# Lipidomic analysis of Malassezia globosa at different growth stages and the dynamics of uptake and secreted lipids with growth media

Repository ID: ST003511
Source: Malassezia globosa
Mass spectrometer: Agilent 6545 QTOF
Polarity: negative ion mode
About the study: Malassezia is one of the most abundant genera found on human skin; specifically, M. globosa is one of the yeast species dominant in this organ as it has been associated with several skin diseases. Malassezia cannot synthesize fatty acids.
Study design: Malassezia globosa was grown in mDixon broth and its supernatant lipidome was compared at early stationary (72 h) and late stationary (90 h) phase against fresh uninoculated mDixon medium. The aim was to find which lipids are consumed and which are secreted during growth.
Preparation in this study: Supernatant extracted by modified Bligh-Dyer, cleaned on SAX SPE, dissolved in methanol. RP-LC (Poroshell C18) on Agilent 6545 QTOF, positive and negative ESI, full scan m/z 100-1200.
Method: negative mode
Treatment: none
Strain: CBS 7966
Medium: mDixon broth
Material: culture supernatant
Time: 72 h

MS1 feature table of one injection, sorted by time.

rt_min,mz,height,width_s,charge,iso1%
23.50,573.309,1.0e3,24,-,-
23.51,461.331,1.3e3,8,-,-
23.51,261.005,9.5e2,5,-,-
23.52,203.015,1.4e3,3,-,-
23.52,335.013,9.5e2,21,-,-
23.52,542.321,9.9e2,16,-,-
23.53,490.313,9.2e2,5,-,-
23.55,572.313,1.3e3,5,-,-
23.55,284.269,9.2e2,7,-,-
23.55,142.925,9.7e2,12,-,-
23.55,145.898,9.3e2,2,-,-
23.56,217.052,9.4e2,4,-,-
23.56,218.928,1.4e3,5,-,-
23.57,234.026,1.2e3,5,-,-
23.57,415.321,1.8e3,3,-,-
23.57,982.990,1.1e3,16,-,-
23.61,415.316,1.6e3,7,-,-
23.64,559.313,1.3e3,16,-,-
23.65,1027.868,1.0e3,3,-,-
23.65,118.996,9.2e2,7,-,-
23.65,517.320,1.5e3,13,-,-
23.66,755.626,1.8e3,30,-,-
23.67,543.316,1.5e3,13,-,-
23.68,415.321,2.2e3,2,-,-
23.69,139.007,1.5e3,9,-,-
23.69,558.334,1.0e3,10,-,-
23.69,516.324,2.0e3,18,-,-
23.70,143.901,2.1e3,5,-,-
23.70,128.999,1.8e3,4,-,-
23.71,531.318,1.9e3,18,-,-
23.71,326.189,1.2e3,5,-,-
23.71,416.313,1.3e3,2,-,-
23.71,257.937,1.0e3,7,-,-
23.72,175.874,9.7e2,3,-,-
23.72,103.058,9.1e2,4,-,-
23.74,490.316,1.0e3,4,-,-
23.74,491.321,9.6e2,6,-,-
23.74,558.317,1.0e3,5,-,-
23.77,462.332,1.1e3,7,-,-
23.77,559.320,1.1e3,5,-,-
23.77,460.335,1.4e3,3,-,-
23.78,418.326,2.2e3,11,-,-
23.78,557.367,1.0e3,10,-,-
23.79,149.009,1.7e3,8,-,-
23.79,247.062,1.2e3,10,-,-
23.79,200.060,1.0e3,8,-,-
23.79,264.056,1.7e3,6,-,-
23.79,204.056,1.0e3,12,-,-
23.79,475.315,1.0e3,10,-,-
23.79,1755.405,1.0e3,6,-,-
23.80,133.010,1.7e3,15,-,-
23.80,242.177,9.5e2,8,-,-
23.80,240.061,2.3e3,5,-,-
23.80,205.014,2.1e3,6,-,-
23.80,305.048,2.0e3,5,-,-
23.80,399.293,1.1e3,13,-,-
23.80,172.064,1.0e3,8,-,-
23.80,557.350,1.0e3,3,-,-
23.80,257.936,9.1e2,2,-,-
23.81,201.056,1.6e3,5,-,-
23.81,1753.410,1.3e3,8,1,104
23.81,246.065,1.1e3,5,-,-
23.81,543.444,1.1e3,7,-,-
23.81,479.288,1.0e3,2,-,-
23.81,272.985,1.0e3,5,-,-
23.81,225.027,9.4e2,5,-,-
23.81,206.014,9.0e2,5,-,-
23.81,1175.779,2.3e3,6,1,77
23.81,313.218,1.9e3,7,-,-
23.81,104.021,1.7e3,8,-,-
23.81,399.312,1.6e3,11,-,-
23.81,166.041,1.3e3,5,-,-
23.81,1749.411,1.3e3,6,1,103
23.81,203.000,1.3e3,10,-,-
23.81,241.057,1.3e3,5,-,-
23.82,314.080,2.0e3,4,-,-
23.82,304.052,1.9e3,8,-,-
23.82,275.057,1.7e3,10,-,-
23.82,232.013,1.7e3,6,-,-
23.82,607.461,1.6e3,5,-,-
23.82,217.053,1.5e3,4,-,-
23.82,318.104,1.4e3,4,-,-
23.82,315.077,1.3e3,5,-,-
23.82,261.004,1.8e3,7,-,-
23.82,165.001,1.7e3,2,-,-
23.82,173.061,1.7e3,3,-,-
23.82,764.602,1.5e3,8,-,-
23.82,190.004,1.3e3,7,-,-
23.82,147.009,1.1e3,10,-,-
23.82,755.532,1.1e3,1,-,-
23.82,276.057,1.0e3,3,-,-
23.82,383.317,9.7e2,6,-,-
23.82,685.547,9.4e2,7,-,-
23.83,265.052,2.1e3,5,-,-
23.83,430.272,2.1e3,7,-,-
23.83,114.006,1.8e3,3,-,-
23.83,319.101,1.5e3,4,-,-
23.83,260.008,1.4e3,5,-,-
23.83,277.055,1.1e3,6,-,-
23.83,289.058,1.8e3,6,-,-
23.83,1752.412,1.8e3,6,-,-
23.83,191.016,1.8e3,6,-,-
23.83,161.005,1.1e3,6,-,-
23.83,1677.393,9.8e2,9,1,98
23.83,220.053,9.0e2,7,-,-
23.84,500.365,2.0e3,13,-,-
23.84,713.623,1.4e3,7,1,71
23.84,1605.371,9.4e2,7,-,-
23.85,428.272,2.3e3,6,-,-
23.85,509.318,1.8e3,9,-,-
23.85,510.320,1.2e3,6,-,-
23.85,292.057,8.9e2,5,-,-
23.85,224.029,1.9e3,7,-,-
23.85,117.001,1.2e3,6,-,-
23.85,146.012,9.6e2,6,-,-
23.85,339.328,8.9e2,14,-,-
23.86,659.401,2.0e3,11,-,-
23.86,502.365,1.4e3,10,-,-
23.86,202.019,1.4e3,13,-,-
23.86,414.328,1.2e3,8,-,-
23.86,299.045,1.1e3,5,-,-
23.86,431.301,1.4e3,6,-,-
23.86,1951.471,9.3e2,4,1,116
23.87,1937.427,2.2e3,4,1,154
23.87,298.049,1.4e3,6,-,-
23.88,412.311,1.5e3,5,-,-
23.88,202.003,1.1e3,4,-,-
23.88,1602.376,9.7e2,8,1,114
23.88,1909.433,9.5e2,5,1,115
23.90,175.873,9.5e2,11,-,-
23.90,471.314,9.5e2,5,-,-
23.90,207.011,9.4e2,7,-,-
23.91,257.938,1.0e3,7,-,-
23.92,528.453,1.1e3,6,-,-
23.93,118.899,1.0e3,5,-,-
23.94,156.013,1.3e3,2,-,-
23.94,297.244,9.1e2,6,-,-
23.95,284.268,1.0e3,14,-,-
23.95,770.623,1.0e3,16,-,-
23.96,559.315,1.0e3,11,-,-
23.97,755.625,2.2e3,17,-,-
23.97,448.317,1.3e3,9,-,-
23.97,177.002,9.9e2,9,-,-
23.98,143.901,2.2e3,13,-,-
23.98,415.315,2.1e3,7,-,-
23.98,471.335,1.1e3,2,-,-
23.99,157.011,1.1e3,6,-,-
24.00,504.301,9.4e2,8,-,-
24.00,457.320,1.2e3,6,-,-
24.00,217.054,9.9e2,2,-,-
24.01,312.173,9.4e2,27,-,-
24.03,490.320,1.1e3,12,-,-
24.03,472.384,1.1e3,11,-,-
24.03,255.234,9.6e2,23,-,-
24.03,297.154,9.5e2,27,-,-
24.04,721.455,9.9e2,10,-,-
24.05,415.308,2.0e3,2,-,-
24.05,118.996,9.4e2,19,-,-
24.05,769.623,2.0e3,13,-,-
24.05,531.318,1.9e3,11,-,-
24.05,265.148,1.5e3,7,-,-
24.06,428.308,1.3e3,21,-,-
24.06,146.012,1.1e3,3,-,-
24.06,460.336,9.3e2,2,-,-
24.06,170.833,8.9e2,8,-,-
24.07,559.329,9.1e2,7,-,-
24.07,471.333,1.0e3,10,-,-
24.07,275.169,9.3e2,4,-,-
24.08,543.316,1.4e3,7,-,-
24.08,501.308,1.2e3,11,-,-
24.08,490.312,9.1e2,4,-,-
24.10,754.627,9.0e2,8,-,-
24.11,218.928,1.3e3,12,-,-
24.11,503.321,1.1e3,12,-,-
24.12,756.627,1.5e3,6,-,-
24.12,559.313,1.2e3,3,-,-
24.12,532.318,1.0e3,8,-,-
24.13,297.154,1.0e3,5,-,-
24.13,572.312,9.7e2,13,-,-
24.14,768.625,9.2e2,8,-,-
24.15,462.314,1.3e3,8,1,45
24.15,504.303,1.0e3,7,-,-
24.15,371.263,1.2e3,4,-,-
24.15,235.023,1.0e3,4,-,-
24.15,813.600,9.0e2,16,-,-
24.16,1828.429,1.9e3,9,-,-
24.16,475.314,1.0e3,14,-,-
24.16,177.002,9.4e2,9,-,-
24.17,1825.430,2.1e3,13,-,-
24.17,428.272,1.7e3,9,-,-
24.17,117.000,1.7e3,5,-,-
24.17,530.468,1.4e3,6,-,-
24.17,1985.451,1.3e3,4,1,120
24.17,1752.415,1.3e3,3,-,-
24.17,445.087,1.2e3,3,-,-
24.17,1028.872,1.0e3,9,-,-
24.17,136.862,9.6e2,4,-,-
24.17,1827.429,2.0e3,12,-,-
24.17,191.015,1.8e3,7,-,-
24.17,1454.335,9.7e2,29,-,-
24.17,511.317,9.3e2,9,-,-
24.17,1605.372,9.1e2,32,-,-
24.18,190.004,1.9e3,5,-,-
24.18,299.046,1.5e3,3,-,-
24.18,1676.393,1.3e3,9,-,-
24.18,274.060,1.3e3,7,-,-
24.18,104.001,1.1e3,5,-,-
24.18,373.063,1.1e3,5,-,-
24.18,1680.391,1.0e3,6,-,-
24.18,1829.429,9.7e2,14,-,-
24.18,405.099,9.2e2,3,-,-
24.18,146.012,9.1e2,5,-,-
24.18,264.056,1.9e3,4,-,-
24.18,277.054,1.6e3,5,-,-
24.18,216.055,1.5e3,5,-,-
24.18,260.008,1.2e3,3,-,-
24.18,317.107,1.2e3,4,-,-
24.18,115.021,9.3e2,5,-,-
24.19,289.109,2.1e3,1,-,-
24.19,217.053,2.0e3,5,-,-
24.19,305.104,2.0e3,3,-,-
24.19,607.461,1.6e3,10,-,-
24.19,288.112,1.2e3,3,-,-
24.20,156.014,1.6e3,7,-,-
24.20,202.019,1.2e3,9,-,-
24.20,309.174,1.1e3,7,-,-
24.20,391.102,1.0e3,4,-,-
24.20,104.021,2.0e3,6,-,-
24.20,1678.393,1.8e3,32,1,77
24.20,200.059,1.6e3,2,-,-
24.20,276.058,1.6e3,4,-,-
24.20,1602.376,1.3e3,12,-,-
24.20,220.052,1.2e3,5,-,-
24.20,304.108,1.1e3,4,-,-
24.20,231.047,9.7e2,4,-,-
24.20,111.010,9.4e2,4,-,-
24.21,173.061,1.6e3,7,-,-
24.21,1823.428,1.3e3,13,-,-
24.21,303.055,1.3e3,5,-,-
24.21,404.103,1.2e3,5,-,-
24.21,299.044,1.1e3,4,-,-
24.21,557.349,1.1e3,5,-,-
24.21,769.582,9.7e2,4,-,-
24.22,1826.430,2.1e3,13,-,-
24.22,713.623,1.7e3,9,-,-
24.22,174.007,1.4e3,6,-,-
24.22,207.010,1.2e3,8,-,-
24.22,202.002,1.1e3,6,-,-
24.22,312.172,9.2e2,3,-,-
24.22,313.218,1.6e3,8,-,-
24.22,261.004,1.2e3,10,-,-
24.22,1749.411,1.2e3,9,-,-
24.22,369.303,8.9e2,11,-,-
24.23,163.003,1.1e3,4,-,-
24.23,203.016,1.0e3,7,-,-
24.23,260.007,9.5e2,7,-,-
24.23,275.057,2.2e3,9,-,-
24.23,248.961,1.3e3,5,-,-
24.23,313.181,1.0e3,8,-,-
24.24,430.272,2.1e3,7,-,-
24.24,1824.430,1.8e3,13,-,-
24.24,731.623,1.0e3,33,-,-
24.24,501.306,9.1e2,12,-,-
24.25,186.007,1.7e3,7,-,-
24.25,1028.871,9.0e2,41,-,-
24.25,659.401,2.3e3,17,-,-
24.26,783.564,9.6e2,13,-,-
24.27,503.322,1.1e3,12,-,-
24.27,383.318,9.8e2,9,-,-
24.27,221.155,9.4e2,10,-,-
24.27,118.996,9.5e2,2,-,-
24.28,444.322,1.5e3,16,-,-
24.28,558.315,1.0e3,3,-,-
24.28,573.309,9.8e2,10,-,-
24.29,500.366,2.1e3,12,-,-
24.29,1973.459,9.6e2,5,-,-
24.30,312.173,1.1e3,2,-,-
24.30,444.353,9.6e2,18,-,-
24.30,531.318,1.8e3,12,-,-
24.31,412.313,1.6e3,11,-,-
24.31,294.181,1.2e3,11,-,-
24.31,430.305,1.2e3,8,-,-
24.31,502.323,1.0e3,13,-,-
24.31,721.454,9.6e2,7,-,-
24.32,399.294,1.4e3,14,-,-
24.32,326.189,1.3e3,5,-,-
24.32,559.313,1.2e3,8,-,-
24.32,557.370,1.0e3,14,-,-
24.32,517.320,1.9e3,5,-,-
24.32,572.313,9.3e2,9,-,-
24.33,527.449,2.2e3,17,-,-
24.34,769.623,1.7e3,6,-,-
24.34,564.346,9.1e2,4,-,-
24.35,462.331,1.3e3,13,-,-
24.35,528.452,1.1e3,10,-,-
24.35,755.532,1.0e3,15,-,-
24.35,161.006,9.1e2,7,-,-
24.35,463.324,8.9e2,12,-,-
24.35,487.363,2.3e3,13,-,-
24.35,1053.888,1.7e3,4,1,78
24.36,755.625,2.0e3,9,1,53
24.36,116.928,1.7e3,4,-,-
24.36,428.308,1.4e3,10,-,-
24.36,255.233,1.1e3,3,-,-
24.36,490.319,9.8e2,8,-,-
24.36,543.314,9.7e2,15,-,-
24.36,532.317,9.4e2,10,-,-
24.37,414.312,1.5e3,11,-,-
24.37,414.327,1.3e3,11,-,-
24.37,1988.458,1.0e3,3,1,80
24.38,431.301,1.2e3,6,-,-
24.38,488.366,9.6e2,12,-,-
24.39,203.016,1.3e3,10,-,-
24.39,1676.398,1.2e3,4,-,-
24.39,239.075,9.9e2,4,-,-
24.39,1530.354,9.8e2,30,-,-
24.40,607.461,1.8e3,9,-,-
24.40,191.015,1.8e3,7,-,-
24.40,112.006,1.7e3,5,-,-
24.40,261.004,1.0e3,11,-,-
24.40,246.065,8.9e2,7,-,-
24.41,202.999,1.8e3,7,-,-
24.41,1177.786,1.6e3,5,-,-
24.41,274.060,1.6e3,7,-,-
24.41,305.104,1.5e3,3,-,-
24.41,117.000,1.5e3,3,-,-
24.42,289.109,2.0e3,3,-,-
24.42,190.004,1.8e3,5,-,-
24.42,404.102,1.7e3,4,-,-
24.42,216.054,1.6e3,5,-,-
24.42,230.050,1.5e3,3,-,-
24.42,317.107,1.4e3,4,-,-
24.42,375.108,1.0e3,3,-,-
24.42,207.010,9.6e2,2,-,-
24.42,390.106,9.5e2,3,-,-
24.42,200.059,2.0e3,4,-,-
24.42,156.014,1.5e3,5,-,-
24.42,304.107,1.5e3,3,-,-
24.42,374.111,1.2e3,3,-,-
24.43,288.112,1.6e3,3,-,-
24.43,172.064,1.4e3,4,-,-
24.43,303.055,2.0e3,4,-,-
24.43,247.061,1.4e3,5,-,-
24.43,129.054,1.2e3,4,-,-
24.44,217.052,2.2e3,6,-,-
24.44,403.106,9.3e2,4,-,-
24.44,114.005,1.8e3,6,-,-
24.44,714.626,1.0e3,13,-,-
24.44,154.974,1.0e3,6,-,-
24.45,284.269,1.3e3,9,-,-
24.45,1604.373,1.1e3,31,-,-
24.45,219.028,1.1e3,3,-,-
24.45,260.008,9.2e2,5,-,-
24.45,1749.410,9.1e2,14,1,147
24.46,543.444,1.1e3,5,-,-
24.46,142.925,9.8e2,16,-,-
24.46,1677.392,1.4e3,33,-,-
24.46,755.625,1.1e3,7,-,-
24.46,335.012,9.5e2,5,-,-
24.46,371.263,9.2e2,4,-,-
24.46,369.302,9.1e2,17,-,-
24.47,685.545,1.2e3,8,-,-
24.47,357.014,9.8e2,10,-,-
24.47,299.260,9.5e2,6,-,-
24.47,475.311,9.1e2,5,-,-
24.48,167.038,1.5e3,2,-,-
24.48,1754.409,1.1e3,34,-,-
24.48,312.174,1.1e3,1,-,-
24.48,503.324,9.3e2,3,-,-
24.48,116.928,1.5e3,3,-,-
24.49,503.319,1.1e3,4,-,-
24.49,701.587,1.0e3,4,-,-
24.49,559.313,9.7e2,5,-,-
24.49,557.349,9.1e2,12,-,-
24.49,223.044,9.0e2,7,-,-
24.49,372.067,1.9e3,5,-,-
24.49,443.318,1.1e3,6,-,-
24.49,448.316,9.7e2,7,-,-
24.50,1751.411,1.8e3,36,1,90
24.50,528.452,1.1e3,10,-,-
24.50,428.307,9.8e2,6,-,-
24.50,1528.355,9.8e2,23,-,-
24.51,531.318,1.1e3,9,-,-
24.51,203.003,9.4e2,3,-,-
24.51,461.317,2.2e3,2,-,-
24.52,447.315,2.2e3,8,-,-
24.52,353.201,9.7e2,11,-,-
24.53,500.365,1.7e3,7,-,-
24.53,516.323,1.3e3,7,-,-
24.53,1531.353,8.9e2,24,-,-
24.54,454.292,2.0e3,11,-,-
24.54,1603.374,1.2e3,32,-,-
24.54,953.663,1.3e3,21,-,-
24.54,1529.354,1.0e3,32,-,-
24.54,503.322,9.7e2,2,-,-
24.55,1675.392,1.1e3,32,1,110
24.56,172.064,1.5e3,4,-,-
24.56,218.993,1.2e3,6,-,-
24.56,231.048,1.1e3,8,-,-
24.57,128.001,1.8e3,8,-,-
